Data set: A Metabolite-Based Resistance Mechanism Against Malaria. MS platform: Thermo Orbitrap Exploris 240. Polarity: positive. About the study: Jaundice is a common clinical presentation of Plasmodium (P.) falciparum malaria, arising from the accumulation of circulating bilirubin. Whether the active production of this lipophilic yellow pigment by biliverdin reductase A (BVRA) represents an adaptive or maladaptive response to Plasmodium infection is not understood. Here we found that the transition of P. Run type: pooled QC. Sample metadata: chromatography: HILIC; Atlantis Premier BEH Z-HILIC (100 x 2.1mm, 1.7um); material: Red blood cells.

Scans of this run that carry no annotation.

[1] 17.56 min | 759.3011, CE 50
538.4734 <80.1> 511.6656 <80.1> 407.6839 <65.9> 322.9153 <72.2> 307.3113 <67.2> 110.0708 <100.0> 84.0806 <83.0>

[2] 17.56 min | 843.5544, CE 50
838.3052 <100.0>

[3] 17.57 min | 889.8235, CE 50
589.2458 <20.1> 129.1020 <31.5> 120.0807 <27.7> 110.0711 <100.0>

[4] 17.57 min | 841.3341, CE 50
594.5121 <100.0>

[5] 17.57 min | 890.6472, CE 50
881.9644 <100.0> 832.8540 <99.7>

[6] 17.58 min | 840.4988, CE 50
736.8758 <47.5> 736.6791 <45.0> 659.9348 <54.2> 401.7125 <52.7> 242.9869 <45.7> 129.1019 <70.8> 110.0715 <100.0> 92.0303 <43.9>

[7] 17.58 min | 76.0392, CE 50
76.0396 <100.0> 42.9895 <77.4>

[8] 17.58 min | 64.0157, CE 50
58.4593 <100.0> 48.6718 <91.6>

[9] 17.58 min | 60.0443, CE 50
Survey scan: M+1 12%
60.0443 <100.0> 43.0178 <34.7> 42.0337 <2.0>

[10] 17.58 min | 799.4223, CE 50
284.9843 <35.5> 110.0711 <100.0> 106.9008 <38.9> 99.1092 <36.0> 86.0966 <56.8> 85.0475 <33.6> 84.0807 <98.9>

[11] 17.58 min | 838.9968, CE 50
708.5157 <100.0> 237.5350 <78.2> 170.1550 <94.9> 105.0392 <78.7>

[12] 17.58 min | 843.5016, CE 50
777.8063 <100.0>

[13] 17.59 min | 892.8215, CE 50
336.3968 <40.2> 215.9747 <43.6> 201.3999 <37.7> 124.5300 <35.7> 110.0713 <100.0>

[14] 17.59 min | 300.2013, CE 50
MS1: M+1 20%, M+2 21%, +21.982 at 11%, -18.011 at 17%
242.9429 <92.3> 212.0564 <91.0> 65.6955 <89.1> 56.2620 <82.8> 52.3211 <100.0>

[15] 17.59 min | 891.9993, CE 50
258.0211 <32.8> 189.8102 <33.3> 159.8221 <31.5> 110.0716 <100.0>

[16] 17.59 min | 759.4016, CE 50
223.4366 <100.0> 193.3526 <87.8> 112.8641 <81.4>

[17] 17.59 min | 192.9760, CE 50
137.9046 <100.0> 99.5637 <87.5> 77.5609 <79.8> 52.3332 <93.5> 51.6366 <82.2>

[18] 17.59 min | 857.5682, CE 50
842.3538 <76.6> 831.2144 <85.4> 795.4337 <97.4> 604.8992 <74.2> 601.5511 <74.8> 565.7085 <100.0> 524.4340 <77.7> 458.6862 <77.9> 451.8797 <76.6> 442.4029 <89.0>

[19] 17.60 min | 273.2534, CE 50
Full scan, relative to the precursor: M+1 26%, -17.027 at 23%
244.1707 <90.0> 177.9184 <98.8> 101.8411 <100.0> 61.5767 <88.7> 58.3672 <85.0> 50.0312 <96.3>

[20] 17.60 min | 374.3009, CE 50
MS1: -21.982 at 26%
280.0560 <83.5> 218.1632 <100.0> 199.2347 <86.8> 195.1510 <88.6> 89.0870 <82.0> 79.0756 <93.4>

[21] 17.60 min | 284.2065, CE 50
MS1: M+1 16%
274.5523 <100.0> 237.9453 <97.3> 117.2560 <95.4> 85.8647 <92.9> 52.3266 <90.2>

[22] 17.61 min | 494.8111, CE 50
161.5278 <75.0> 160.0902 <70.4> 99.6014 <78.9> 96.3000 <72.8> 82.0665 <71.2> 78.1777 <76.6> 75.3242 <100.0> 73.4905 <68.7> 67.8626 <72.9>

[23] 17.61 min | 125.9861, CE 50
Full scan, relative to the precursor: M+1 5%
108.0443 <100.0> 104.0029 <54.2> 55.7689 <47.3> 53.1735 <49.2> 52.1008 <59.8> 49.9065 <47.7> 49.4132 <52.1>

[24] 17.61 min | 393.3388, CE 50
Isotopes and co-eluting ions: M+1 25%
322.2520 <100.0> 251.1659 <33.4> 250.1595 <44.7> 62.0230 <29.8>

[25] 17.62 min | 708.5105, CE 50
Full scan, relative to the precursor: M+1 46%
607.3916 <42.0> 551.3261 <83.4> 495.2643 <100.0> 439.2012 <49.9> 383.1417 <61.1> 327.0771 <70.7> 128.8884 <13.0>

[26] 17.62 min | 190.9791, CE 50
113.2132 <49.8> 105.9629 <100.0> 79.5405 <46.0> 44.5997 <41.0> 43.4975 <60.7>

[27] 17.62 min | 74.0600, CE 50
46.0650 <100.0>

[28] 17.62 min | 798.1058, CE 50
748.2302 <100.0> 552.0740 <73.9> 473.7638 <77.1> 433.3503 <72.8> 138.1613 <71.4>

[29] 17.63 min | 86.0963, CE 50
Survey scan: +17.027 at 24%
86.0966 <100.0> 48.3348 <26.0>

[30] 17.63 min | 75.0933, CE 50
47.6128 <21.5> 47.6098 <18.3> 47.3021 <19.7> 47.0684 <100.0> 46.0649 <87.6>

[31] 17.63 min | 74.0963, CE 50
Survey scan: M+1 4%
74.0964 <100.0> 46.0650 <10.6>

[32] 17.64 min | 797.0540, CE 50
1811.3098 <100.0> 1395.5576 <89.6>

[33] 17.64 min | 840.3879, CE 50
654.3452 <76.3> 289.9510 <75.4> 228.4321 <100.0> 182.8046 <75.9> 180.6638 <74.1>

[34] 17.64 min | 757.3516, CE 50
343.1049 <89.3> 182.5577 <83.7> 121.2443 <95.3> 110.0710 <100.0> 90.5425 <87.8> 84.0801 <83.0>

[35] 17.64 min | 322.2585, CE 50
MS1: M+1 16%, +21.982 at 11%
301.5858 <91.7> 218.0936 <100.0> 106.5214 <90.1> 94.3275 <98.2> 64.0155 <81.8>

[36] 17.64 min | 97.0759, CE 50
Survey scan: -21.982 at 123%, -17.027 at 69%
97.0758 <100.0> 73.4336 <12.7> 72.2156 <13.1> 62.9395 <13.1> 60.2206 <10.7>

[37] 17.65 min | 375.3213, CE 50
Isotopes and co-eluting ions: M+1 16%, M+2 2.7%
268.0407 <87.7> 92.5549 <99.6> 76.9019 <88.0> 66.1703 <100.0> 64.8097 <92.1> 58.1666 <78.3> 55.1803 <86.7>

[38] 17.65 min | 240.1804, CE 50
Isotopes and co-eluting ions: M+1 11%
229.0178 <77.7> 155.1126 <84.5> 137.1326 <82.3> 126.3067 <100.0>

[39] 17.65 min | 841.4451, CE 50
759.2719 <94.3> 652.9388 <75.0> 599.9053 <88.3> 559.8403 <97.1> 533.7131 <100.0> 473.3948 <83.0> 443.3804 <90.2> 440.5504 <80.9> 430.6008 <75.8>

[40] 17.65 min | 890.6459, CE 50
765.4377 <37.2> 484.0990 <43.6> 418.9036 <33.1> 287.8081 <32.0> 144.0403 <37.1> 133.9673 <33.1> 110.0715 <100.0>

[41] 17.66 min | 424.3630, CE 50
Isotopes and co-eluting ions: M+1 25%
165.8414 <93.8> 106.3090 <100.0> 102.3092 <82.7> 102.1638 <94.3> 75.9802 <86.1> 73.4665 <86.2>

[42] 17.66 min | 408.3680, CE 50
334.2679 <90.5> 142.4642 <100.0> 132.8611 <88.4> 103.3253 <91.3> 63.0769 <96.5>

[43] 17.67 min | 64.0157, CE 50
59.0621 <92.6> 58.1926 <96.3> 42.6573 <100.0> 42.2003 <93.6>

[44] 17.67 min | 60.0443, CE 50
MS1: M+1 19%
60.0443 <100.0> 47.9216 <0.8> 43.9527 <1.0> 43.0178 <38.4> 42.0336 <2.1>

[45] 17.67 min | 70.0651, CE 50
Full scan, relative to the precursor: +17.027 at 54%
70.0650 <100.0> 52.4244 <16.5>

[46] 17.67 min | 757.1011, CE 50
380.9285 <100.0> 376.9262 <93.4> 281.2983 <99.7> 195.1738 <97.0> 125.0104 <97.2>

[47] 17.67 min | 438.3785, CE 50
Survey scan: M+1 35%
184.7079 <100.0> 89.0597 <97.8>

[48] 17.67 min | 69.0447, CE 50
69.0447 <100.0> 66.3965 <12.2> 56.6119 <14.4> 44.4279 <12.0>

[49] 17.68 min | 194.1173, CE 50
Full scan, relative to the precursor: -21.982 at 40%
194.1176 <100.0> 135.0439 <85.3> 107.0496 <43.4> 58.0652 <48.3>

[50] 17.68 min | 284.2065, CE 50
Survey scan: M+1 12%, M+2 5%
130.8620 <80.0> 59.8911 <100.0> 51.4002 <95.6>

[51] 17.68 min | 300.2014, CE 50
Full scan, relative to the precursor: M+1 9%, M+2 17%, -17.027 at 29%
250.8732 <88.4> 197.4252 <94.1> 153.3526 <100.0> 112.6130 <83.1> 78.7754 <78.6> 70.4252 <75.5> 61.6795 <83.2>

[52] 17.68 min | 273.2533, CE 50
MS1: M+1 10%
200.1862 <90.4> 180.0805 <100.0> 167.0740 <76.9> 145.8475 <89.7> 59.9805 <83.9>

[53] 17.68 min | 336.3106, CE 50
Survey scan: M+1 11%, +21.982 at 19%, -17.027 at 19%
121.8348 <85.7> 96.0611 <91.0> 92.8872 <94.6> 55.0212 <100.0>

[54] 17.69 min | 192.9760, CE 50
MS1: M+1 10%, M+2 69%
153.5864 <100.0> 130.9807 <92.2> 93.8337 <95.4>

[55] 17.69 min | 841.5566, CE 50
231.5443 <40.7> 167.7134 <35.5> 110.0713 <100.0> 90.7192 <37.3>

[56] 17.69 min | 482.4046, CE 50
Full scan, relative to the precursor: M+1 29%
218.5263 <86.6> 181.7990 <100.0> 130.6162 <84.1> 126.5636 <85.4> 83.8678 <91.3> 79.0808 <86.0> 61.6267 <84.5>

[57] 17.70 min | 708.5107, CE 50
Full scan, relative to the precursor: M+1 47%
607.3926 <41.6> 551.3277 <82.7> 495.2650 <100.0> 456.2852 <16.3> 439.2026 <74.1> 383.1411 <55.9> 327.0779 <87.5> 251.0469 <17.1>

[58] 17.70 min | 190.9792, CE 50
177.1482 <57.2> 123.4528 <59.7> 110.5991 <62.5> 105.9628 <100.0> 93.8491 <60.9> 78.1407 <66.1> 58.8156 <61.1> 51.0532 <59.6>

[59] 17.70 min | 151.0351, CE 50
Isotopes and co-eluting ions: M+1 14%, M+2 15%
128.0193 <56.2> 82.0137 <56.1> 68.9821 <45.5> 45.0335 <100.0>

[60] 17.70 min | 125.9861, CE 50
84.5319 <99.6> 69.6779 <88.3> 53.5212 <98.5> 40.6495 <100.0>

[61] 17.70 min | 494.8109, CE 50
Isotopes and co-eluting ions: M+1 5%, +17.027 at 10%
478.9489 <100.0> 234.1484 <86.8> 151.7974 <77.5> 66.2704 <93.8>

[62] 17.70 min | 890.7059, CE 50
585.0471 <100.0> 540.9285 <100.0> 406.3936 <99.8> 190.7933 <99.0> 127.0772 <88.6>

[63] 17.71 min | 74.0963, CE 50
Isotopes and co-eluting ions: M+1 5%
74.0963 <100.0> 46.0650 <10.4>

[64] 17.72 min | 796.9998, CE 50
352.1813 <94.6> 151.0244 <92.8> 148.0243 <93.4> 84.4985 <100.0>

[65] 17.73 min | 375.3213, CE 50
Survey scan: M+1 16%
208.6428 <95.6> 140.7664 <84.7> 75.6769 <86.5> 71.5188 <80.1> 56.8368 <100.0>

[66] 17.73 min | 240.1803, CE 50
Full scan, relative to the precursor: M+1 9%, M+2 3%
214.5341 <93.7> 191.6411 <88.7> 140.0597 <90.8> 134.8934 <85.0> 100.0850 <100.0> 53.1909 <98.9>

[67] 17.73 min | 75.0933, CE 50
62.4655 <28.5> 47.0682 <100.0> 46.0650 <87.7> 45.3131 <30.1>

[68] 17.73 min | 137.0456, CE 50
137.0456 <100.0> 123.3561 <13.8> 93.5922 <13.4> 92.2927 <13.1> 82.4294 <14.3> 78.6410 <14.7> 66.6283 <14.6> 54.8783 <13.7> 52.2636 <15.4> 46.4530 <14.2>

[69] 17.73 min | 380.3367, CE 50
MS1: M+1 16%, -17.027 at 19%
329.2003 <100.0> 181.2310 <89.2> 158.0358 <85.0> 124.5633 <83.2> 78.5368 <94.3> 55.5406 <85.6>

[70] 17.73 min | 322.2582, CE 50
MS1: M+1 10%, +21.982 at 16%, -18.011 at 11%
295.4836 <93.1> 285.1642 <93.1> 142.2322 <93.9> 126.7995 <88.4> 124.7736 <100.0> 103.6742 <80.7> 89.8573 <95.9> 70.5857 <89.5> 59.8658 <89.2>

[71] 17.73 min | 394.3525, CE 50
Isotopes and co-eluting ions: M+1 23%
242.5881 <75.6> 94.6019 <78.5> 85.7159 <67.1> 84.3279 <73.4> 50.3661 <100.0>

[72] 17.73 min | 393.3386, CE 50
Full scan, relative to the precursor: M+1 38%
322.2528 <100.0> 302.8804 <33.9> 224.3797 <30.2> 168.7437 <31.2> 101.7834 <29.0> 84.5334 <27.3> 76.4531 <34.4> 67.6211 <29.2> 50.4293 <29.6>

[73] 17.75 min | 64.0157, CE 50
60.0759 <83.9> 58.5148 <100.0>

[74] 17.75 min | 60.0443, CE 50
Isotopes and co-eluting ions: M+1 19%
60.0443 <100.0> 43.0177 <33.8> 42.0336 <2.3>

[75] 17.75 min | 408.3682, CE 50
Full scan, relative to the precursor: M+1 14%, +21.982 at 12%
356.4796 <94.7> 354.1958 <90.5> 325.2406 <94.4> 146.5804 <98.5> 108.3553 <99.0> 50.2322 <100.0>

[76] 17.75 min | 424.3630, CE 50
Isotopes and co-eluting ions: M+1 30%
157.3228 <100.0> 86.2796 <96.3> 65.9899 <95.5>

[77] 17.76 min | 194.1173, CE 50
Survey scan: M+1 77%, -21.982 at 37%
194.1175 <83.9> 135.0440 <100.0> 107.0490 <35.5> 58.0652 <30.9> 57.9481 <13.8>

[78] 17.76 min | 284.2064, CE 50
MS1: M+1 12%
119.4317 <94.9> 111.5492 <94.7> 109.4807 <100.0> 82.7949 <96.1> 70.9030 <95.5> 56.5558 <96.4>

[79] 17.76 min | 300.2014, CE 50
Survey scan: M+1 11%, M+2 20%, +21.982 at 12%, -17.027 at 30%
221.1209 <72.4> 148.0820 <89.9> 135.5067 <74.6> 114.3939 <72.3> 109.1984 <69.8> 103.1816 <85.0> 95.0315 <100.0> 57.1667 <71.6>

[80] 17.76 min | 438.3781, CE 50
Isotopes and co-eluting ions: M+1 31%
295.7065 <93.5> 260.5970 <96.1> 230.8057 <92.8> 172.6549 <98.5> 97.4119 <80.1> 94.6097 <100.0> 67.4669 <91.1> 51.7236 <89.7>

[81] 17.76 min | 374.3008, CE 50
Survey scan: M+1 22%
215.5928 <92.3> 148.9691 <100.0> 75.3397 <87.5> 63.2673 <82.1>

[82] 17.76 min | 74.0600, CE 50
46.0650 <100.0>

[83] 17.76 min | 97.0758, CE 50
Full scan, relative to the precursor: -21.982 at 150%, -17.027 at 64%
97.0761 <100.0> 86.5513 <14.5>

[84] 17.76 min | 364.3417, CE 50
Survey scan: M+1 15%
235.3447 <84.8> 129.3782 <89.9> 119.3544 <91.7> 95.1732 <90.7> 85.6730 <91.9> 83.6280 <95.9> 72.7165 <98.0> 70.0216 <100.0>

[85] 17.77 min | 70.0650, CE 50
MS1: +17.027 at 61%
70.0650 <100.0> 50.7374 <19.2>

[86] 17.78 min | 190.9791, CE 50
161.7305 <81.1> 121.4653 <74.7> 105.9632 <100.0> 94.2904 <77.9> 64.0389 <71.1>

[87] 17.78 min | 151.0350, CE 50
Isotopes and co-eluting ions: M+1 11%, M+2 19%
151.0348 <70.1> 110.0090 <79.7> 96.8951 <58.7> 68.9820 <67.2> 45.0334 <100.0>

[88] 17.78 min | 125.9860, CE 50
108.0444 <100.0> 67.7347 <75.8>

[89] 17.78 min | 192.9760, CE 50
189.4394 <97.9> 140.8192 <78.2> 107.9599 <100.0> 93.4930 <82.7> 66.3874 <81.0> 52.4386 <75.4>

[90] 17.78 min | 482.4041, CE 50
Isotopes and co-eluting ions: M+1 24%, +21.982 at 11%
336.5989 <97.9> 242.2237 <100.0> 138.4876 <81.5> 105.5554 <93.2>

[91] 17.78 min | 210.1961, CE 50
139.9998 <100.0> 131.4985 <71.1> 56.8501 <73.9> 53.2180 <76.8> 52.3937 <83.6>

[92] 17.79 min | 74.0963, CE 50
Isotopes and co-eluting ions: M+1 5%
74.0963 <100.0> 46.0650 <9.8>

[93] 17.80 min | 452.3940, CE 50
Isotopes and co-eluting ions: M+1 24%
423.9806 <100.0> 320.0829 <82.5> 314.3539 <77.6> 297.1512 <87.8> 290.1460 <75.2> 249.8727 <75.9> 147.9806 <76.8> 141.9112 <80.3> 100.0297 <73.5> 71.0057 <77.4>

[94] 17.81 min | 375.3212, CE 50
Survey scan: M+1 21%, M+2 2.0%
325.9900 <100.0> 233.5384 <70.1> 108.8430 <66.3> 83.9057 <77.5> 76.5060 <66.9> 74.7309 <67.6> 64.1849 <86.3> 62.5076 <64.0>

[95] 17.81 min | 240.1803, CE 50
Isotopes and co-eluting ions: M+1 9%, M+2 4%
200.8317 <87.6> 179.8307 <96.6> 81.0756 <97.6> 71.4559 <100.0> 58.6353 <89.3>

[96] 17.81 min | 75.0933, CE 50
71.3600 <17.9> 53.1618 <19.1> 48.1049 <16.5> 47.0683 <70.9> 46.0651 <100.0>

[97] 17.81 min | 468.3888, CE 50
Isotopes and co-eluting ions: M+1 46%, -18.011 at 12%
322.5208 <100.0> 142.5002 <83.9> 116.4285 <95.2> 107.2194 <86.2> 96.5922 <83.6> 89.0596 <98.6> 85.7373 <85.7> 64.9598 <80.3> 61.2117 <87.1> 56.3283 <91.9>

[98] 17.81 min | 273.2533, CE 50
233.1525 <77.9> 180.0803 <100.0> 167.0746 <87.5>

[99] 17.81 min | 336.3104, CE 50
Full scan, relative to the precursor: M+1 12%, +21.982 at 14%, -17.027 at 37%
307.6567 <100.0> 153.8800 <78.9> 149.0742 <80.4> 128.2479 <82.8> 124.4753 <79.3> 111.4016 <82.3> 102.4656 <91.4>

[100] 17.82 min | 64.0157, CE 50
60.6155 <100.0> 44.3345 <86.3>
